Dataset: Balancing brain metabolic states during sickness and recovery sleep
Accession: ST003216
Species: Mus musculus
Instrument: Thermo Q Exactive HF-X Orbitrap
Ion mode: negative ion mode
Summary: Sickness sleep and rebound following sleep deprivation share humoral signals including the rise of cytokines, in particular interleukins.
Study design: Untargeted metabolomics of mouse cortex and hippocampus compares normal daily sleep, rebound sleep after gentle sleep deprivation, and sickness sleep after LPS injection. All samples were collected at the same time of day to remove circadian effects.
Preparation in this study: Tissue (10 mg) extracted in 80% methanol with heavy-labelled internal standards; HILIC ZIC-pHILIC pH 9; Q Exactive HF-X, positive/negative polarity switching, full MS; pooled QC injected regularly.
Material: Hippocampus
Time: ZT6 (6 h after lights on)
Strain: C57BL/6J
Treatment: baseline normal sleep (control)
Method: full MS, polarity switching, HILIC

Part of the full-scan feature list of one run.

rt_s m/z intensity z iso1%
640 73.029 1.8e6 - -
640 89.024 1.1e6 - -
640 416.966 5.8e5 - -
640 294.915 4.7e5 - -
640 378.981 4.1e5 - -
641 138.020 3.7e6 - -
641 275.088 2.2e6 1 13
641 519.052 1.2e6 1 12
641 194.906 8.8e5 - -
641 337.000 6.7e5 - -
641 456.968 3.0e5 - -
642 285.073 3.3e6 - -
642 184.985 1.2e6 - -
642 313.004 5.7e5 - -
643 563.113 1.7e6 1 19
643 202.988 5.0e5 - -
643 461.027 3.1e5 - -
645 401.060 4.2e6 1 11
645 165.040 2.7e6 1 5
645 209.030 2.3e6 - -
645 234.923 1.7e6 - -
645 434.986 1.6e6 1 9
645 401.051 8.5e5 - -
645 96.009 7.9e5 - -
645 146.046 7.7e5 - -
645 325.065 5.5e5 - -
646 157.123 4.6e6 - -
646 101.061 4.1e6 - -
646 726.795 2.0e6 - -
646 392.877 1.5e6 - -
646 489.076 1.0e6 - -
646 374.866 8.9e5 - -
646 115.040 8.5e5 - -
646 372.902 7.9e5 - -
646 358.906 7.9e5 - -
646 252.934 4.9e5 - -
647 184.986 3.0e6 - -
647 130.033 1.1e6 - -
647 135.945 7.3e5 - -
647 448.897 4.7e5 - -
647 234.936 4.3e5 - -
647 143.071 3.7e5 - -
647 92.022 3.0e5 - -
648 134.047 8.7e5 - -
650 156.931 3.6e6 - -
650 174.968 2.7e6 - -
650 174.943 2.6e6 - -
650 106.965 2.3e6 - -
650 156.940 1.2e6 - -
651 87.732 4.1e6 - -
651 548.854 2.8e6 - -
651 185.941 2.5e6 - -
651 138.935 2.1e6 - -
651 966.796 1.8e6 1 36
651 80.963 1.1e6 - -
651 201.412 7.1e5 - -
651 76.979 5.8e5 - -
651 412.834 5.1e5 - -
652 131.722 9.2e5 - -
652 131.724 7.4e5 - -
652 403.832 6.6e5 - -
652 249.885 5.0e5 - -
653 350.910 4.6e6 - -
653 87.476 3.8e6 - -
653 790.832 3.0e6 - -
653 175.632 2.3e6 - -
653 350.903 1.6e6 - -
653 205.913 1.3e6 - -
653 548.866 6.8e5 - -
653 156.375 6.6e5 - -
653 206.912 6.1e5 - -
653 352.842 6.1e5 - -
653 157.520 5.5e5 - -
653 238.932 4.6e5 - -
655 174.969 2.6e6 - -
655 196.915 1.5e6 - -
655 205.939 1.5e6 - -
655 350.940 1.2e6 - -
655 286.897 8.6e5 - -
655 76.980 5.6e5 - -
656 174.944 3.0e6 - -
656 156.950 2.8e6 - -
656 156.951 2.0e6 - -
656 156.935 8.2e5 - -
657 174.997 1.9e6 - -
657 550.842 1.1e6 - -
658 156.962 4.0e6 - -
658 175.962 1.1e6 - -
658 305.069 8.6e5 - -
658 151.040 7.1e5 - -
658 209.030 3.3e5 - -
659 611.145 7.9e5 - -
659 76.970 4.0e5 - -
660 174.999 2.0e6 - -
661 139.023 3.1e5 - -
662 88.040 4.3e5 - -
662 374.887 3.1e5 - -
663 96.960 3.1e6 - -
663 88.988 9.0e5 - -
663 967.298 3.7e5 2 104
665 174.978 6.7e5 - -
665 216.925 6.4e5 - -
665 174.986 5.4e5 - -
665 116.964 3.8e5 - -
665 350.899 3.0e5 - -
666 138.019 3.6e6 - -
666 156.943 2.1e6 - -
666 350.910 1.3e6 - -
666 129.019 9.8e5 - -
666 386.858 6.1e5 - -
666 144.111 4.9e5 - -
666 306.887 3.3e5 - -
667 93.034 4.1e6 - -
667 115.076 4.1e6 - -
667 138.971 3.1e6 - -
667 173.009 1.7e6 - -
667 207.103 3.9e5 - -
667 113.024 3.2e5 - -
667 103.040 3.1e5 - -
667 103.999 3.1e5 - -
669 174.946 8.2e5 - -
669 93.019 3.6e5 - -
669 132.030 3.2e5 - -
670 156.963 1.2e6 - -
670 234.936 7.5e5 - -
670 342.939 5.7e5 - -
670 174.835 3.1e5 - -
670 141.092 3.0e5 - -
671 115.076 4.4e6 - -
671 448.888 2.3e6 - -
671 156.951 7.8e5 - -
671 68.232 4.4e5 - -
671 68.232 3.6e5 - -
672 194.927 4.4e6 - -
672 86.981 6.8e5 - -
672 98.956 6.0e5 - -
672 254.913 3.4e5 - -
672 273.923 3.2e5 - -
674 143.108 3.4e6 - -
674 96.969 3.2e6 - -
674 196.923 3.7e5 - -
674 450.981 3.3e5 - -
675 174.967 7.1e5 - -
675 205.160 3.2e5 - -
677 157.123 4.5e6 - -
677 191.020 3.0e6 - -
677 275.017 5.3e5 - -
678 442.017 8.2e5 - -
680 115.076 4.6e6 - -
680 171.139 1.7e6 - -
681 93.034 4.3e6 - -
681 174.962 3.7e6 - -
681 192.023 3.6e6 - -
681 156.948 2.6e6 - -
681 174.977 1.7e6 - -
681 156.950 9.4e5 - -
681 528.864 4.4e5 - -
682 101.061 4.1e6 - -
682 219.175 3.6e6 - -
682 174.975 3.4e6 - -
684 191.040 5.8e5 - -
685 87.009 7.2e5 - -
686 115.076 4.3e6 - -
686 366.984 1.8e6 - -
686 129.019 6.1e5 - -
686 147.030 4.5e5 - -
687 138.020 3.7e6 - -
688 191.015 6.2e5 - -
688 173.009 3.7e5 - -
689 156.950 8.5e5 - -
689 326.845 3.0e5 - -
690 115.076 4.2e6 - -
690 219.175 3.3e6 - -
690 190.999 3.5e5 - -
691 143.108 3.3e6 - -
691 174.939 1.8e6 - -
691 134.047 7.4e5 - -
693 96.970 3.0e6 - -
693 152.035 6.6e5 - -
693 394.837 5.3e5 - -
694 514.953 1.5e6 1 10
694 305.875 7.4e5 2 23
694 234.936 7.3e5 - -
694 174.970 5.0e5 - -
694 690.918 4.7e5 - -
694 612.758 4.3e5 1 40
694 217.893 4.1e5 - -
695 101.061 4.5e6 - -
695 168.991 2.4e6 - -
695 205.035 2.3e6 1 11
695 174.973 1.6e6 - -
695 254.923 5.2e5 - -
695 174.999 4.7e5 - -
696 174.976 2.5e6 - -
697 314.899 3.8e6 - -
697 78.958 6.8e5 - -
698 96.970 3.0e6 - -
698 174.937 1.8e6 - -
698 352.900 8.6e5 - -
698 350.909 6.7e5 - -
